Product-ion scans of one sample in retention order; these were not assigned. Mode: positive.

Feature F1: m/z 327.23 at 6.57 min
+++ (> 33 %): 299.91, 270.93, 269.92, 268.91, 262.93, 244.93, 231.88, 230.93, 221.87, 219.10, 213.16, 201.93, 190.98, 181.10, 172.06, 171.12, 147.12, 119.08.

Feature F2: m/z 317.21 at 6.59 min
+++ (> 33 %): 293.46, 267.92, 261.90, 255.89, 254.90, 254.87, 248.94, 242.91, 233.90, 222.89, 216.98, 191.07, 184.08, 180.96, 152.95, 138.92, 138.53, 134.92.

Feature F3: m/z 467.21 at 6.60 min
+++ (> 33 %): 467.21, 355.08, 311.09, 242.96, 198.97. ++ (8–33 %): 395.36, 363.81, 358.88, 356.09, 352.87, 337.08, 334.87, 333.82, 330.89, 316.86, 312.10, 226.46, 167.49.

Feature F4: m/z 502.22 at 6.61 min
+++ (> 33 %): 449.85, 417.15, 384.89, 380.86, 357.89, 340.81, 312.11, 299.90, 293.13, 275.22, 275.12, 272.96, 257.11, 254.95, 250.95, 236.93, 177.11, 144.98.

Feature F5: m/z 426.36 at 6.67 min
+++ (> 33 %): 426.36, 367.28, 348.13, 342.85, 342.82, 309.27, 278.88, 144.10, 135.12. ++ (8–33 %): 297.20, 290.90, 247.22, 240.11, 224.92, 143.11, 137.14, 123.08, 111.12.

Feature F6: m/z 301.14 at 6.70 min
+++ (> 33 %): 288.91, 281.53, 264.91, 260.89, 252.95, 240.91, 236.91, 234.40, 232.95, 230.93, 224.89, 220.87, 215.89, 214.93, 198.94, 194.91, 190.97, 126.05.

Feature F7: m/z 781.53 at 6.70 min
+++ (> 33 %): 781.54. ++ (8–33 %): 760.17, 760.00, 700.88, 694.03, 640.78, 640.30, 621.75, 610.28, 578.72, 560.75, 553.26, 500.99, 397.01, 315.19, 232.46, 184.07, 131.07.

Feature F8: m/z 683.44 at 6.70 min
+++ (> 33 %): 683.44. ++ (8–33 %): 680.84, 663.45, 643.76, 608.78, 590.83, 588.74, 578.76, 551.79, 548.74, 497.80, 381.19, 369.28, 366.14, 364.95, 337.12, 248.11, 129.09.

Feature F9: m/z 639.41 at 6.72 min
+++ (> 33 %): 639.41. ++ (8–33 %): 600.79, 590.04, 545.26, 525.79, 505.28, 476.28, 456.83, 437.20, 352.86, 351.18, 327.21, 302.16, 177.12, 156.59, 147.10, 144.08, 132.07.

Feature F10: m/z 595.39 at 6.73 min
+++ (> 33 %): 595.38. ++ (8–33 %): 593.36, 558.78, 553.11, 535.11, 501.82, 486.83, 484.80, 465.14, 380.35, 360.90, 356.16, 295.11, 262.93, 236.92, 184.07, 165.08, 121.03.

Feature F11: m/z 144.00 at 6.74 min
+++ (> 33 %): 138.97, 133.98, 131.96, 122.02, 121.97, 104.01, 97.96, 88.96. ++ (8–33 %): 103.96.

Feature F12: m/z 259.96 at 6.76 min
+++ (> 33 %): 236.95, 234.94, 218.94, 216.44, 200.93, 191.94, 136.93. ++ (8–33 %): 256.96, 247.83, 238.95, 224.94, 199.94, 194.91, 154.94, 146.09, 118.92, 116.94, 97.96.

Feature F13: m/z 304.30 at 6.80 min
+++ (> 33 %): 304.31, 278.99, 262.92, 260.87, 252.95, 243.40, 241.42, 240.11, 236.91, 216.89, 213.88, 186.90, 184.07, 138.53, 130.52, 129.53, 104.11, 96.08.

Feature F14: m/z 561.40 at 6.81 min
+++ (> 33 %): 561.40. ++ (8–33 %): 288.92, 184.07. + (≤ 8 %): 495.33, 477.24, 467.82, 458.82, 444.85, 437.31, 436.81, 434.87, 432.85, 417.83, 408.84, 335.15, 289.05, 220.93, 167.08.

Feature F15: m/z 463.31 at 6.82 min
+++ (> 33 %): 463.31. ++ (8–33 %): 419.17, 418.36, 417.23, 406.18, 389.85, 389.80, 387.85, 379.16, 340.82, 337.16, 328.88, 316.88, 303.23, 278.10, 262.63, 261.04, 184.07.

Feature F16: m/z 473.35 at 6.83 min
+++ (> 33 %): 473.35. + (≤ 8 %): 471.38, 425.31, 414.85, 396.83, 388.00, 370.43, 370.33, 366.86, 335.35, 328.91, 323.15, 322.89, 282.17, 270.92, 245.13, 225.92, 161.10.

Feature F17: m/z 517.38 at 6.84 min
+++ (> 33 %): 517.37. ++ (8–33 %): 435.88, 357.62, 354.91, 348.82, 347.07, 339.48. + (≤ 8 %): 515.42, 454.86, 431.87, 423.84, 379.84, 371.80, 356.88, 352.92, 176.00, 171.10, 109.10.

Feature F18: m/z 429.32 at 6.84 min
+++ (> 33 %): 429.32. ++ (8–33 %): 369.88, 365.54, 352.87, 344.84, 330.93, 312.92, 297.29, 214.92. + (≤ 8 %): 367.14, 346.88, 334.85, 328.88, 322.87, 315.20, 314.33, 248.09, 174.15.

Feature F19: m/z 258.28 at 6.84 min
+++ (> 33 %): 253.97, 252.95, 242.93, 236.95, 235.95, 234.95, 221.93, 218.02, 216.93, 210.92, 209.95, 208.92, 200.92, 198.92, 176.93, 140.05, 121.04, 112.99.

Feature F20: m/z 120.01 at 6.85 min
+++ (> 33 %): 116.93, 106.07, 103.05. ++ (8–33 %): 106.10. + (≤ 8 %): 61.43.

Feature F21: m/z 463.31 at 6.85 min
+++ (> 33 %): 463.31. ++ (8–33 %): 461.21, 433.19, 431.78, 415.30, 413.85, 388.90, 384.95, 374.86, 361.82, 361.17, 309.82, 278.10, 235.09, 221.11, 199.09, 135.08, 122.05.

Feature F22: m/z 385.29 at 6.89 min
+++ (> 33 %): 385.29. ++ (8–33 %): 370.88, 340.12, 336.76, 332.83, 301.90, 300.14, 292.87, 278.28, 271.32, 270.32, 268.02, 254.37, 230.94, 219.03, 129.53, 125.00, 99.05.

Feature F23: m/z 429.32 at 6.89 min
+++ (> 33 %): 429.32. ++ (8–33 %): 407.33, 384.02, 369.21, 356.89, 342.08, 328.91, 324.32, 322.20, 294.91, 272.63, 236.99, 217.47, 213.51, 212.99, 207.05, 110.07, 104.11.

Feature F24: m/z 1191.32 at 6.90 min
+++ (> 33 %): 270.32. ++ (8–33 %): 1112.85, 1089.09, 1068.54, 1067.54, 1060.81, 1055.52, 1042.06, 1036.41, 1029.19, 1025.22, 922.99, 922.02, 537.26, 284.06, 272.02, 271.32, 270.13.

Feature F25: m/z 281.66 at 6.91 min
+++ (> 33 %): 228.98, 225.39, 210.97, 184.08, 166.54, 157.54, 129.53, 112.99, 111.51, 104.10. ++ (8–33 %): 273.16, 234.46, 186.08, 158.54, 148.53, 139.53, 138.53, 133.53.

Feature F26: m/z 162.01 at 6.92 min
+++ (> 33 %): 145.08, 142.98, 138.95, 135.10, 134.09, 125.98, 123.95, 122.96, 120.08, 117.06, 101.95, 97.96. ++ (8–33 %): 136.55, 133.98, 131.33. + (≤ 8 %): 136.72.

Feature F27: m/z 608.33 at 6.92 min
+++ (> 33 %): 608.33, 552.76, 520.90, 516.78, 513.77, 477.22, 432.77, 413.21, 384.86, 314.07, 275.04, 265.15, 255.00, 236.17, 170.09, 129.98, 123.08, 104.11.

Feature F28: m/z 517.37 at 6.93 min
+++ (> 33 %): 517.37. ++ (8–33 %): 480.31, 457.23, 438.05, 432.02, 430.88, 415.82, 412.64, 410.86, 364.82, 338.89, 306.90, 239.01, 184.05, 159.12, 138.07, 133.09, 128.96.

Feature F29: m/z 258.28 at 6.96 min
+++ (> 33 %): 252.95, 236.94, 234.95, 218.94, 213.92, 200.93. ++ (8–33 %): 239.14, 226.92, 222.94, 216.93, 212.92, 210.44, 201.92, 200.00, 197.92, 191.13, 186.91, 173.05.

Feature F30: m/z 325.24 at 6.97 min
+++ (> 33 %): 306.90, 279.07, 272.88, 265.14, 263.91, 262.93, 250.92, 234.91, 186.22, 148.53, 145.99. ++ (8–33 %): 267.92, 267.40, 248.91, 242.41, 216.93, 133.10, 126.99.

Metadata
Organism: Homo sapiens
Instrument: maXis
Study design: Mucus samples from cystic fibrosis patients (paired lung and sinus), non-CF sinusitis patients and healthy controls were profiled by LC-MS/MS. The design allows comparing sample site (lung vs sinus) within patients.
Preparation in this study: Mucus samples analysed by UPLC-MS/MS on a maXis QTOF instrument.
Run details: material: sinus mucus
Study: CF sinusitis samples
